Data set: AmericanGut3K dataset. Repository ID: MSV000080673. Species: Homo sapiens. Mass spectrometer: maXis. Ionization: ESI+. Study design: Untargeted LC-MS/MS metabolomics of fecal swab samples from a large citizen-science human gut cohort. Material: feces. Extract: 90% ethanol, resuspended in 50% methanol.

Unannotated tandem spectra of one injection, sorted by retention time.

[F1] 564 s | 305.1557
s [above 20% of base peak]: 305.157
m [5-20%]: 89.060	164.906	270.075	273.795	303.099	303.141
w [below 5%]: 214.137	245.138

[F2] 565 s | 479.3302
s [above 20% of base peak]: 98.984	267.175	479.324
m [5-20%]: 87.047	90.977	116.994	123.111	124.938	181.951	199.166	259.209	261.166	283.169	307.109	313.144	369.428	397.212	431.353	432.364	435.356	436.361	437.347	460.348
w [below 5%]: 266.977	308.187	433.325	477.331

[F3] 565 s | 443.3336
s [above 20% of base peak]: 443.330
m [5-20%]: 95.088	181.114	190.898	272.972	283.157	353.232	370.995	441.310

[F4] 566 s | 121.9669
s [above 20% of base peak]: 121.965
m [5-20%]: 103.954

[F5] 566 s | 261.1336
s [above 20% of base peak]: 93.070	200.191	244.165	259.109

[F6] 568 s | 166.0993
s [above 20% of base peak]: 124.086	166.097
m [5-20%]: 84.047	125.086	126.068

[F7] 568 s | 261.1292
s [above 20% of base peak]: 261.129
m [5-20%]: 150.103	164.081
w [below 5%]: 123.044	205.079	219.121

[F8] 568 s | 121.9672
s [above 20% of base peak]: 121.034	121.967	122.069	122.096

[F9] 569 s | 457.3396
s [above 20% of base peak]: 457.341
m [5-20%]: 98.983	232.079	297.334	413.254	416.271	420.202	439.237	454.214	454.520	455.051	455.387
w [below 5%]: 163.064	239.090	311.123	454.379	455.282

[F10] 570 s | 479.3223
s [above 20% of base peak]: 98.984	267.169	435.350	479.328
m [5-20%]: 101.069	147.078	167.064	169.191	199.160	207.104	227.194	256.260	262.143	268.174	298.307	303.098	311.840	345.813	435.390	436.374	476.389

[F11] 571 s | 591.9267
s [above 20% of base peak]: 81.033	124.938	142.087	173.154	195.016	206.890	218.921	227.205	239.988	255.235	255.269	268.821	283.262	297.074	301.209	308.298	309.335	310.322	311.310	352.349	355.063	367.232	393.298	457.257	531.321	542.761	581.711	588.417	588.553	588.881	589.360	589.417	590.357	590.391

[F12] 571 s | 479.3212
s [above 20% of base peak]: 98.983	479.327
m [5-20%]: 107.071	116.993	256.265	311.136	326.200	432.357	435.366	436.363	477.311
w [below 5%]: 157.028	476.431

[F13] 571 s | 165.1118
s [above 20% of base peak]: 124.087	165.112
m [5-20%]: 123.089	124.051	125.070	125.090	136.099	147.090	148.088

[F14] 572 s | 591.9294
s [above 20% of base peak]: 95.089	156.077	166.126	194.053	227.182	260.136	282.272	283.271	302.068	310.312	313.269	371.168	393.255	433.289	460.912	480.962	550.926	588.415	588.581	589.294	589.359	590.371	591.924
m [5-20%]: 256.154	284.809	312.297	514.355	589.551

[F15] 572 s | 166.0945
s [above 20% of base peak]: 124.087	166.097
m [5-20%]: 84.043	125.068
w [below 5%]: 148.089	150.067

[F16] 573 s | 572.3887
s [above 20% of base peak]: 572.392
m [5-20%]: 81.032	85.099	121.058	227.203	255.233	271.843	283.262	286.149	307.239	353.225	371.318	513.008	523.029	525.404	553.280	569.297	569.326	569.474	569.876	570.407
w [below 5%]: 80.951	131.106	150.079	169.039	189.153	196.104	235.974	331.985	448.045	526.102

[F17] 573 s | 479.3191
s [above 20% of base peak]: 98.984	479.322
m [5-20%]: 267.179	311.133	436.357
w [below 5%]: 80.973	87.045	116.995	133.085	142.946	167.069	190.905	194.080	195.121	211.044	227.206	256.303	268.166	291.188	311.286	335.158	391.151	431.343	435.364	440.038	465.381	477.206

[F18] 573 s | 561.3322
s [above 20% of base peak]: 124.085	282.275	310.315	559.380
m [5-20%]: 123.046	125.067	130.062	138.071	166.121	168.033	190.975	191.034	203.178	206.124	261.177	270.146	283.214	283.253	288.962	336.985	347.063	351.249	390.131	395.285	410.756	440.998	476.990	479.299	494.313	517.322	521.253	547.334	558.478	558.512	559.465	559.517

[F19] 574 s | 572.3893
s [above 20% of base peak]: 227.201	569.315	572.392
m [5-20%]: 81.032	89.061	120.096	135.102	175.133	177.113	191.099	228.193	239.236	255.234	262.091	264.984	266.901	283.063	283.262	285.306	298.262	339.675	359.215	362.333	372.231	495.440	508.232	527.350	553.398	554.432	561.903	569.402	569.875	570.324	570.401	570.547

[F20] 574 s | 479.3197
s [above 20% of base peak]: 98.984	479.323
m [5-20%]: 116.994	268.170	311.133	435.359
w [below 5%]: 98.957	117.089	175.140	227.199	290.292	312.148	408.031	417.284	436.356	437.149	438.991	465.380	477.221	477.288	477.678

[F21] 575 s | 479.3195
s [above 20% of base peak]: 98.984	479.322
m [5-20%]: 116.997	190.909	212.234	268.174	396.991	435.361	436.368
w [below 5%]: 162.908	177.169	268.067	283.170	311.097	343.218	431.353	432.342	476.402

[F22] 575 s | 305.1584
s [above 20% of base peak]: 305.155
m [5-20%]: 91.055	212.233	213.239	237.024	303.220
w [below 5%]: 133.076	214.999

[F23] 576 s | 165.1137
s [above 20% of base peak]: 83.061	124.086	125.085
m [5-20%]: 80.947	121.073	136.051	137.068

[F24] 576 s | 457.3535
s [above 20% of base peak]: 201.160	249.101	281.293	301.111	317.005	325.948	411.274	412.276	413.256	438.307	454.520	455.186	455.269	455.333

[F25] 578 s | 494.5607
s [above 20% of base peak]: 98.984	494.568
m [5-20%]: 80.974	100.990	116.995	124.084	125.990	158.965	203.132	227.194	252.052	261.171	267.181	271.313	289.005	302.833	325.994	326.878	328.003	364.827	367.147	371.238	435.225	435.355	436.230	453.337	457.333	489.797	491.455	492.238
w [below 5%]: 437.181	457.155	492.542

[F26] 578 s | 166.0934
s [above 20% of base peak]: 124.087	166.097
m [5-20%]: 83.061	84.046	125.082	148.083

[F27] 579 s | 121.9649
s [above 20% of base peak]: 121.966
m [5-20%]: 122.094
w [below 5%]: 122.068

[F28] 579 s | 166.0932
s [above 20% of base peak]: 124.087	166.096
m [5-20%]: 83.069	125.076
w [below 5%]: 107.054	138.097

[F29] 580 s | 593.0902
s [above 20% of base peak]: 148.980	162.905	193.131	227.203	247.180	280.197	310.218	310.327	387.259	403.270	404.266	436.773	440.330	448.142	474.827	517.305	539.252	546.731	589.382	590.054	590.356	590.412	590.743	591.363	591.436

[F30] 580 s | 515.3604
s [above 20% of base peak]: 515.357
m [5-20%]: 158.974	167.054	171.124	281.312	286.988	429.276	469.311	477.386	479.318
w [below 5%]: 104.006	411.278	469.368	512.478
